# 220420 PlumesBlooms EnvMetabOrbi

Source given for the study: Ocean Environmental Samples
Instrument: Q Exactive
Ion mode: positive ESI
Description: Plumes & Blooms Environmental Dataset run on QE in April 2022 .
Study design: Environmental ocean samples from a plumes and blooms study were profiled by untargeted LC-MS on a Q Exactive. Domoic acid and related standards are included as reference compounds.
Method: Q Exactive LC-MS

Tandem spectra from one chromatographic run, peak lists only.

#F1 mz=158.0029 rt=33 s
ions <- data.frame(MZ = c(106.9921, 125.0027, 97.0078, 78.9973, 98.0966, 130.0081, 158.0032, 148.0185, 130.0171, 102.0915, 120.0238, 111.9686, 141.1386),
  rel = c(100.0, 98.9, 49.4, 21.9, 3.8, 3.8, 3.5, 2.1, 1.8, 1.6, 1.5, 1.4, 1.1))

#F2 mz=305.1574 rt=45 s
ions <- data.frame(MZ = c(305.1552, 287.1370, 259.1447, 273.1237, 287.1027, 287.0719, 261.1252, 245.1292, 261.1573, 259.1085, 243.1136, 245.0931, 201.0735, 173.0421, 191.0819),
  rel = c(100.0, 3.5, 2.6, 2.4, 1.9, 1.4, 1.1, 1.0, 0.9, 0.8, 0.7, 0.6, 0.6, 0.5, 0.5))

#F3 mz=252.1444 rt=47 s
ions <- data.frame(MZ = c(104.1071, 252.1417, 132.1021, 234.1133, 86.0966, 234.0773, 103.0391, 124.0760),
  rel = c(100.0, 85.8, 18.7, 4.3, 2.4, 2.0, 1.3, 1.0))

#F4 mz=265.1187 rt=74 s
ions <- data.frame(MZ = c(265.1204, 247.1083, 247.1446, 126.0549, 188.0921, 219.1133, 248.0913, 202.1073, 229.0977, 221.1281, 170.0815, 203.1174, 86.0967, 205.0982, 145.0699, 111.0441, 247.0728, 128.0709),
  rel = c(100.0, 32.6, 9.3, 6.2, 5.7, 4.8, 4.2, 4.1, 3.9, 3.5, 3.4, 3.4, 3.1, 2.9, 2.8, 2.5, 2.4, 2.4))

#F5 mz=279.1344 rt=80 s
ions <- data.frame(MZ = c(279.1361, 149.0236, 261.1243, 147.0918, 202.1075, 233.1297, 261.0880, 262.1078, 99.0443, 243.1142, 163.0867, 216.1239, 233.0921, 143.0706, 217.1348, 261.1607, 217.0983, 235.1085),
  rel = c(100.0, 23.2, 16.0, 5.2, 4.7, 4.6, 4.5, 4.0, 3.9, 3.7, 3.3, 2.3, 2.2, 2.2, 2.2, 1.8, 1.7, 1.7))

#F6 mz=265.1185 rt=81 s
ions <- data.frame(MZ = c(265.1212, 247.1083, 247.1447, 145.0693, 219.1130, 122.0714, 126.0549, 144.0656, 188.0925, 248.0932, 229.0977, 170.0811, 230.0818, 203.1170, 221.1287, 177.1029, 220.0977, 81.0450),
  rel = c(100.0, 48.4, 9.6, 7.0, 5.4, 5.3, 4.6, 4.6, 4.3, 4.2, 4.0, 3.6, 3.6, 3.4, 3.4, 3.0, 2.7, 2.5))

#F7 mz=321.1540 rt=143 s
ions <- data.frame(MZ = c(321.1492, 250.0805, 182.0177, 84.0810, 303.1352, 164.0072, 236.0649, 303.0979, 289.1188, 218.0545, 253.0912, 304.1257, 275.1024, 275.1394, 231.1580, 277.1565, 261.1235, 259.1459),
  rel = c(100.0, 46.6, 29.9, 18.8, 14.5, 13.4, 12.2, 7.9, 5.5, 5.2, 4.7, 3.8, 3.5, 3.5, 2.7, 2.5, 2.3, 2.1))

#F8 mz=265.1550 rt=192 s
ions <- data.frame(MZ = c(265.1571, 166.0865, 120.0810, 247.1082, 247.1459, 206.1176, 178.1228, 248.0905, 248.1378, 164.1074, 220.0968, 219.1133, 166.1228, 219.1509, 233.0933, 233.1293, 215.1185, 124.0758),
  rel = c(100.0, 64.9, 36.6, 17.9, 16.4, 16.3, 8.7, 7.9, 7.7, 6.9, 6.5, 6.2, 6.2, 5.7, 5.5, 5.4, 4.8, 4.7))

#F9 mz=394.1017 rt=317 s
ions <- data.frame(MZ = c(96.0809, 394.1031, 377.1624, 359.1512, 313.1451, 341.1404, 331.1562, 311.0283, 359.1131, 376.1804, 359.1883, 377.1228, 285.1500, 295.1341, 267.1391, 271.1342, 341.1771, 313.1085),
  rel = c(100.0, 58.4, 39.3, 37.4, 18.2, 18.0, 16.8, 10.6, 9.2, 8.5, 8.2, 7.9, 7.4, 7.0, 6.7, 5.6, 5.4, 5.3))

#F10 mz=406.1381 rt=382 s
ions <- data.frame(MZ = c(406.1382, 229.1828, 214.1592, 389.1601, 371.1490, 254.1903, 371.1864, 389.1980, 353.1754, 343.1543, 325.1434, 388.1770, 325.1804, 230.1911, 353.1373, 312.1968, 326.2119, 297.1487),
  rel = c(100.0, 35.6, 12.0, 5.4, 4.9, 4.2, 3.9, 3.6, 2.4, 2.4, 2.2, 1.9, 1.9, 1.6, 1.5, 1.4, 1.3, 1.2))

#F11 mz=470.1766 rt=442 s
ions <- data.frame(MZ = c(435.2021, 417.1862, 109.0650, 389.1960, 133.1012, 453.2177, 119.0857, 81.0701, 95.0856, 121.1013, 149.0965, 109.1015, 107.0856, 375.1800, 95.0493, 145.1012, 123.0808, 421.1892),
  rel = c(100.0, 68.1, 55.4, 51.3, 48.4, 46.9, 44.1, 42.4, 41.8, 41.5, 41.2, 40.8, 40.6, 40.1, 39.0, 39.0, 36.6, 36.2))

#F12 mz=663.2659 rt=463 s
ions <- data.frame(MZ = c(491.3639, 663.2660, 619.2764, 214.1593, 229.1828, 256.2065, 342.2798, 228.1749, 473.3521, 477.3487, 230.1902, 216.1752, 298.2532, 284.2383, 215.1672, 242.1908, 328.2637, 489.3497),
  rel = c(100.0, 77.3, 58.7, 56.2, 23.1, 13.3, 4.8, 3.2, 3.2, 3.1, 3.1, 2.6, 2.6, 2.0, 2.0, 1.9, 1.7, 1.6))

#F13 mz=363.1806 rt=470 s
ions <- data.frame(MZ = c(363.1776, 345.1699, 299.1647, 327.1596, 346.1729, 317.1758, 95.0856, 135.0806, 107.0858, 285.1492, 303.1595, 271.1697, 133.1014, 145.1013, 81.0700, 109.0649, 121.1014, 123.0804),
  rel = c(100.0, 70.9, 56.2, 47.4, 39.2, 35.6, 35.4, 34.6, 33.9, 33.6, 33.3, 29.4, 29.1, 28.8, 27.6, 27.5, 27.1, 27.1))

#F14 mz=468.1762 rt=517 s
ions <- data.frame(MZ = c(256.2062, 468.1762, 229.1829, 341.2718, 326.2482, 214.1595, 270.2219, 340.2641, 228.1746, 433.2232, 109.0650, 95.0854, 415.2065, 131.0858, 242.1907, 121.1013, 107.0857, 135.0803),
  rel = c(100.0, 77.2, 47.4, 25.5, 15.3, 11.0, 8.3, 5.3, 4.4, 4.1, 3.9, 3.4, 3.4, 3.3, 3.2, 3.1, 3.1, 3.0))

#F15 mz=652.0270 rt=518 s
ions <- data.frame(MZ = c(219.1015, 327.1595, 121.0649, 279.1380, 201.0913, 109.0649, 97.0649, 81.0701, 243.1016, 159.0805, 189.0910, 281.1538, 79.0545, 173.0963, 471.0667, 217.0860, 309.1487, 325.1437),
  rel = c(100.0, 89.3, 85.4, 76.8, 75.6, 72.4, 71.3, 61.5, 61.0, 57.2, 56.0, 55.1, 53.3, 52.6, 52.5, 50.1, 48.6, 46.9))

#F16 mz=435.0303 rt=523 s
ions <- data.frame(MZ = c(235.0968, 247.0967, 290.1151, 257.0811, 308.1259, 275.0916, 293.1020, 262.1201, 261.1124, 229.0861, 215.0706, 243.0655, 289.1075, 231.1018, 233.0811, 197.0809, 201.0912, 187.0753),
  rel = c(100.0, 15.1, 13.6, 13.3, 13.1, 12.1, 8.7, 7.5, 6.6, 6.1, 6.0, 4.2, 4.2, 3.9, 3.8, 3.7, 3.6, 3.6))

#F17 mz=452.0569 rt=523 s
ions <- data.frame(MZ = c(235.0968, 308.1258, 290.1153, 247.0968, 257.0811, 435.0302, 275.0916, 293.1024, 262.1201, 289.1077, 261.1124, 229.0863, 417.0187, 215.0706, 197.0809, 243.0657, 233.0811, 201.0914),
  rel = c(100.0, 32.4, 21.5, 14.2, 14.1, 13.5, 11.1, 9.9, 7.9, 7.8, 6.9, 6.1, 5.8, 4.3, 4.2, 4.1, 3.7, 3.6))

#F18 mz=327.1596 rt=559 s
ions <- data.frame(MZ = c(156.1750, 98.9844, 174.9924, 327.1591, 268.2639),
  rel = c(100.0, 17.5, 3.2, 2.1, 2.0))

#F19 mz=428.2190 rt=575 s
ions <- data.frame(MZ = c(428.2193, 372.1567, 316.0940, 273.0531, 289.0829, 288.0752, 234.1252, 329.1016, 385.1642, 252.1355, 379.0400, 274.0471, 241.0801, 330.1099, 246.0283, 315.0856, 361.0305, 393.2284),
  rel = c(100.0, 23.5, 11.4, 5.8, 3.9, 3.7, 1.7, 1.4, 1.2, 0.9, 0.9, 0.8, 0.8, 0.8, 0.7, 0.6, 0.6, 0.5))

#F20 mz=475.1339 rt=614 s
ions <- data.frame(MZ = c(109.0650, 286.2462, 129.0700, 131.0857, 157.1014, 181.1013, 141.0699, 143.0857, 117.0700, 105.0700, 91.0544, 183.1170, 195.1172, 93.0701, 169.1015, 119.0857, 101.0599, 81.0701),
  rel = c(100.0, 87.6, 84.0, 83.2, 73.3, 73.0, 72.8, 72.1, 69.2, 66.8, 66.7, 63.5, 60.7, 59.2, 56.7, 56.6, 55.9, 55.7))

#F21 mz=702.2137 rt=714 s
ions <- data.frame(MZ = c(355.0703, 91.0575, 299.0621, 359.0288, 285.0100, 223.0639, 429.0891, 371.1019, 225.0432, 167.0556, 149.0452, 281.0517, 341.0180, 268.9789, 297.0831, 373.0801, 303.0211, 445.1195),
  rel = c(100.0, 71.1, 69.4, 66.7, 61.3, 46.0, 32.1, 32.1, 30.9, 21.4, 15.1, 12.1, 11.9, 11.6, 9.9, 9.9, 6.7, 6.3))

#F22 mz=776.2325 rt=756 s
ions <- data.frame(MZ = c(355.0704, 299.0620, 285.0097, 359.0286, 91.0575, 371.1015, 223.0638, 429.0895, 225.0433, 167.0557, 149.0453, 281.0527, 297.0824, 373.0812, 341.0194, 268.9780, 445.1205, 415.0385),
  rel = c(100.0, 83.3, 59.6, 53.5, 49.6, 31.0, 30.5, 26.0, 25.4, 21.7, 20.4, 13.5, 10.6, 9.3, 8.8, 8.8, 7.8, 5.7))

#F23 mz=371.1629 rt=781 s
ions <- data.frame(MZ = c(124.0872, 125.0908, 371.1625, 268.2635, 90.9768, 91.8920, 90.9822, 354.1604, 248.1685, 258.8164, 166.8370, 333.1381, 319.8730, 110.1049),
  rel = c(100.0, 44.3, 26.7, 26.1, 19.9, 12.5, 7.6, 7.5, 7.2, 6.7, 6.5, 6.4, 6.3, 5.9))
